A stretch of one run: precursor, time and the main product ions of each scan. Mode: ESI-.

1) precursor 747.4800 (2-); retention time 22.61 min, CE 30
-----
57.0289 : 6;
89.7946 : 7;
126.1011 : 8;
139.2670 : 7;
139.2777 : 7;
152.9958 : 13;
167.0798 : 8;
201.8828 : 7;
279.2326 : 100;
279.8241 : 8;
327.2329 : 8;
526.2154 : 11;
541.8432 : 9;
1079.6008 : 9;
1083.9243 : 10
-----

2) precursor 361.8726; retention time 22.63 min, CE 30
-----
50.3778 : 71;
64.2327 : 82;
66.6969 : 77;
88.0134 : 77;
111.2026 : 100;
165.9178 : 79
-----

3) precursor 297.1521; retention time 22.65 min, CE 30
-----
71.9445 : 4;
183.0120 : 7;
229.2047 : 4;
297.1533 : 100
-----

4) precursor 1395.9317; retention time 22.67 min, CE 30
-----
78.9590 : 23;
94.1235 : 4;
152.9959 : 41;
227.2026 : 23;
279.2328 : 100;
347.7041 : 4;
359.4082 : 5;
371.3771 : 4;
463.7090 : 5;
1071.6626 : 5
-----

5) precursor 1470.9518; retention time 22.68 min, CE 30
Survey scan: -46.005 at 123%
-----
78.9590 : 12;
152.9957 : 34;
253.2175 : 4;
279.2328 : 100;
280.2371 : 13;
415.2238 : 4
-----

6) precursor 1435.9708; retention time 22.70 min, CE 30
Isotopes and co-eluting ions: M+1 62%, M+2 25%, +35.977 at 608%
-----
78.9588 : 21;
152.9957 : 51;
173.1569 : 4;
222.1934 : 5;
267.2329 : 25;
279.2333 : 100;
415.2251 : 9;
683.4721 : 7;
822.5714 : 6
-----

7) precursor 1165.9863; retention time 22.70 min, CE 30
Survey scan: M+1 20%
-----
131.0442 : 80;
220.9294 : 86;
629.9799 : 90;
668.9608 : 83;
710.9803 : 88;
731.6792 : 100
-----

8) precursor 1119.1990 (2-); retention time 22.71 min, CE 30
-----
52.8581 : 14;
68.2774 : 14;
75.5340 : 14;
80.9574 : 18;
81.3235 : 14;
91.8073 : 20;
92.7553 : 17;
142.4292 : 14;
279.2330 : 100;
280.2352 : 23;
288.6988 : 18;
318.7330 : 17;
480.3809 : 18;
977.8145 : 20;
2237.9185 : 24
-----

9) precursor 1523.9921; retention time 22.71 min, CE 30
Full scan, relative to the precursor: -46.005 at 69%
-----
78.9590 : 41;
91.8062 : 15;
152.9958 : 64;
279.2330 : 100;
280.2365 : 9;
305.2500 : 17;
307.2628 : 15;
415.2237 : 9
-----

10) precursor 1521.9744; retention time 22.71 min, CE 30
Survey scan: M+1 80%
-----
52.6713 : 5;
58.5279 : 6;
66.1905 : 5;
78.9589 : 26;
87.7928 : 6;
91.8055 : 35;
104.5610 : 8;
132.0090 : 6;
134.8846 : 6;
146.1748 : 8;
149.2512 : 6;
152.9961 : 39;
164.1867 : 6;
182.3750 : 7;
279.2319 : 100;
305.2459 : 9;
305.5294 : 6;
540.1393 : 7;
581.8492 : 8;
594.6046 : 7;
892.0825 : 8;
1202.0170 : 11;
1445.2932 : 9
-----

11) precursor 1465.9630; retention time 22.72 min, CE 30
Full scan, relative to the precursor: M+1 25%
-----
84.9814 : 71;
105.9865 : 84;
125.9307 : 69;
138.8759 : 85;
242.0859 : 77;
382.4363 : 82;
796.7834 : 85;
955.1816 : 100;
1006.0690 : 92;
1252.1027 : 93;
1433.1522 : 86
-----

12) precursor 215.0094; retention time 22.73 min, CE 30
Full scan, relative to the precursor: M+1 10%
-----
87.8835 : 1;
109.0292 : 1;
111.0088 : 2;
187.0242 : 1;
215.0099 : 100
-----

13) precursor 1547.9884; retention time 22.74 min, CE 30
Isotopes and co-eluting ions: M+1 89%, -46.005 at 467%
-----
53.7489 : 9;
62.0851 : 10;
72.9720 : 11;
75.9769 : 11;
78.9590 : 18;
91.8075 : 73;
96.7695 : 10;
100.6714 : 11;
101.9762 : 12;
109.5421 : 11;
126.6991 : 12;
152.9962 : 91;
185.2726 : 11;
279.2322 : 100;
281.2491 : 62;
580.2188 : 13;
624.1405 : 16
-----

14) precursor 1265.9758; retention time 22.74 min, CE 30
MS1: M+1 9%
-----
73.8883 : 74;
100.0480 : 76;
207.7656 : 80;
207.8443 : 74;
247.8709 : 76;
512.1015 : 92;
802.6376 : 88;
868.4896 : 98;
1081.1611 : 100
-----

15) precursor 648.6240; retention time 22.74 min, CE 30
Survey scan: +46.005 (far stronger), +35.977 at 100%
-----
69.0729 : 10;
168.0622 : 13;
237.2226 : 22;
392.3904 : 100;
425.3625 : 14;
648.6296 : 48
-----

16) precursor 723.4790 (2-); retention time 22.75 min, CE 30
-----
152.9958 : 11;
279.2329 : 100;
280.2361 : 9;
415.2241 : 7
-----

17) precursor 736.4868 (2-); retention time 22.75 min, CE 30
-----
152.9960 : 13;
279.2327 : 100;
280.2357 : 6;
305.2491 : 31;
415.2234 : 12;
1170.3947 : 4
-----

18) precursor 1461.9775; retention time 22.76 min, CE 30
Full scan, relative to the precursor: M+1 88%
-----
66.0198 : 10;
78.9588 : 28;
152.9955 : 28;
267.2337 : 15;
279.2334 : 100;
341.2643 : 15;
528.3618 : 14;
624.2736 : 13;
653.4556 : 17;
689.9550 : 13
-----

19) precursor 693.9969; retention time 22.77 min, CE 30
-----
237.2221 : 19;
263.2378 : 13;
349.3469 : 12;
366.3766 : 8;
367.3570 : 11;
392.3894 : 68;
481.9032 : 4;
569.9581 : 4;
616.6005 : 4;
618.6151 : 10;
648.6304 : 100
-----

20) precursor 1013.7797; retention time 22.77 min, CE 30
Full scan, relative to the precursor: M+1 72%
-----
51.9650 : 9;
53.0732 : 12;
181.0419 : 12;
255.2335 : 58;
281.2486 : 88;
283.2626 : 100;
399.7539 : 12;
926.8601 : 14
-----

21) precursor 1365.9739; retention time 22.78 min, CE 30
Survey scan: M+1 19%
-----
56.9261 : 62;
94.8840 : 65;
155.1803 : 68;
382.7962 : 89;
387.1097 : 79;
954.2849 : 100
-----

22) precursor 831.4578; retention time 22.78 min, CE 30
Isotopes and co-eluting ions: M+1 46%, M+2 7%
-----
78.9588 : 16;
152.9959 : 22;
225.0809 : 4;
250.0163 : 4;
279.2328 : 100;
347.7164 : 4;
366.2296 : 4;
398.7354 : 4;
415.2227 : 17;
448.6969 : 5;
831.4534 : 7
-----

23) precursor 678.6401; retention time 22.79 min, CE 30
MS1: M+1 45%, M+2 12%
-----
133.9680 : 79;
295.0542 : 79;
297.6966 : 83;
309.1556 : 82;
379.1236 : 85;
502.5583 : 84;
503.1100 : 91;
559.9072 : 95;
561.6133 : 100;
561.6937 : 99;
627.6431 : 97
-----

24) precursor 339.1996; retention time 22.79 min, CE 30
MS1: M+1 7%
-----
93.0910 : 1;
98.1170 : 2;
163.1120 : 2;
183.0120 : 3;
278.9867 : 2;
339.1996 : 100
-----

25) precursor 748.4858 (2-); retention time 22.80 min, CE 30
-----
53.9322 : 9;
59.6112 : 9;
64.2815 : 10;
65.5180 : 10;
77.9167 : 9;
78.5560 : 10;
81.2538 : 10;
91.8087 : 13;
104.3054 : 11;
108.7633 : 10;
120.4843 : 12;
126.6154 : 11;
224.7738 : 12;
227.9164 : 12;
278.5455 : 13;
279.2331 : 100;
281.2483 : 46;
346.7819 : 13;
362.0455 : 11;
799.4971 : 13;
929.0284 : 14;
1102.6022 : 13
-----

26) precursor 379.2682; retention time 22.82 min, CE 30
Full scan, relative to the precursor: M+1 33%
-----
56.5033 : 44;
61.4240 : 41;
68.0037 : 43;
91.8060 : 97;
129.2686 : 52;
184.6448 : 65;
199.2192 : 54;
224.3973 : 48;
333.2641 : 100
-----

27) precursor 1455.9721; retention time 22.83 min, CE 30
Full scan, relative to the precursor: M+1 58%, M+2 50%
-----
78.9591 : 69;
152.9959 : 45;
239.2377 : 44;
279.2328 : 100;
280.2361 : 22;
281.2413 : 11;
321.2651 : 11;
375.2284 : 13;
814.6095 : 12
-----

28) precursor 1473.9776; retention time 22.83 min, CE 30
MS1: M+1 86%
-----
78.9590 : 25;
96.9696 : 5;
152.9958 : 40;
279.2328 : 100;
280.2356 : 6;
281.2490 : 5;
305.2488 : 15;
415.2256 : 11;
433.2338 : 5
-----

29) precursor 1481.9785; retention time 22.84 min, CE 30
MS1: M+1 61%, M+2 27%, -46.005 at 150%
-----
50.9662 : 16;
78.9591 : 41;
152.9955 : 25;
174.1031 : 18;
279.2331 : 100;
280.2380 : 31;
401.2438 : 31;
660.9160 : 23;
744.0542 : 21;
780.2831 : 23;
915.3271 : 24;
1376.1661 : 23
-----

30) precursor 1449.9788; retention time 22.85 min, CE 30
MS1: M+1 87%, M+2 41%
-----
78.9590 : 24;
96.9692 : 4;
152.9958 : 41;
279.2329 : 100;
280.2367 : 6;
281.2484 : 21;
415.2249 : 12;
433.2350 : 4;
695.4673 : 5;
697.4803 : 4
-----

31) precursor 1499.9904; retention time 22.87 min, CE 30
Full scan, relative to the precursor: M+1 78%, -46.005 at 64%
-----
78.9590 : 29;
96.9695 : 5;
152.9957 : 57;
279.2328 : 100;
280.2360 : 12;
281.2485 : 31;
305.2486 : 8;
415.2257 : 9;
697.4777 : 4
-----

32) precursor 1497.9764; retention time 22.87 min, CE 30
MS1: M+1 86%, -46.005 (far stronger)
-----
78.9590 : 24;
96.9695 : 5;
152.9958 : 43;
279.2329 : 100;
280.2357 : 7;
281.2487 : 17;
415.2248 : 11
-----

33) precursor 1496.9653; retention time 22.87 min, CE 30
-----
78.9589 : 22;
152.9956 : 57;
279.2328 : 100;
280.2364 : 18;
281.2483 : 6;
415.2258 : 5
-----

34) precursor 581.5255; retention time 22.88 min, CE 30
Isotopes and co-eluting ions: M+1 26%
-----
59.0676 : 65;
240.8006 : 87;
328.9971 : 91;
336.3676 : 83;
497.3075 : 100
-----

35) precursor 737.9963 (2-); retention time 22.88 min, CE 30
-----
51.1945 : 5;
66.8882 : 5;
73.2395 : 5;
74.2422 : 5;
77.8672 : 5;
78.4825 : 5;
90.1824 : 5;
91.8053 : 31;
100.5976 : 6;
152.9960 : 11;
155.7910 : 5;
164.6743 : 6;
264.0216 : 6;
279.2330 : 100;
280.2367 : 11;
281.2483 : 29;
305.2494 : 22;
307.2637 : 22;
834.6288 : 8
-----

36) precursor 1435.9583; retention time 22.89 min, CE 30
-----
78.9588 : 31;
94.1033 : 21;
152.9951 : 25;
279.2330 : 100;
316.8165 : 18;
933.9365 : 24;
993.9843 : 25;
1145.4458 : 22;
1329.4211 : 27
-----

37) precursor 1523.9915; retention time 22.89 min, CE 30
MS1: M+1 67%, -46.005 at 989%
-----
57.1634 : 8;
65.0586 : 9;
78.9590 : 47;
84.2096 : 9;
91.8075 : 23;
127.6075 : 9;
152.9954 : 67;
174.2684 : 9;
175.2882 : 10;
179.4952 : 8;
219.7037 : 8;
235.7885 : 10;
279.2337 : 100;
281.2485 : 42;
305.2487 : 18;
366.3047 : 10;
379.2224 : 10;
643.5841 : 11;
685.9525 : 12
-----

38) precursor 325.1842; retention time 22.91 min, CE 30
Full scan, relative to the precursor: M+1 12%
-----
52.9554 : 1;
183.0111 : 7;
282.8816 : 1;
325.1844 : 100
-----

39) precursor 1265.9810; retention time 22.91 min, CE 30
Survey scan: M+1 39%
-----
63.0946 : 71;
63.9579 : 65;
297.9931 : 80;
681.0330 : 100;
1030.5027 : 93;
1061.1776 : 99
-----

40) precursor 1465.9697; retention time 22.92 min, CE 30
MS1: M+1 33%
-----
127.0369 : 45;
152.9956 : 64;
169.9792 : 49;
279.2333 : 100;
280.2368 : 63;
614.8109 : 57;
622.7779 : 56;
640.1293 : 51;
927.8839 : 55
-----

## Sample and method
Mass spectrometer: Thermo Q Exactive Orbitrap
Sample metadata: run type: pooled QC; method: negative mode; treatment: Control Diet; chromatography: Reversed phase; Imtakt Cadenza CD-C18 (150 x 2.1mm, 3um); genotype: WT; material: Heart
Project: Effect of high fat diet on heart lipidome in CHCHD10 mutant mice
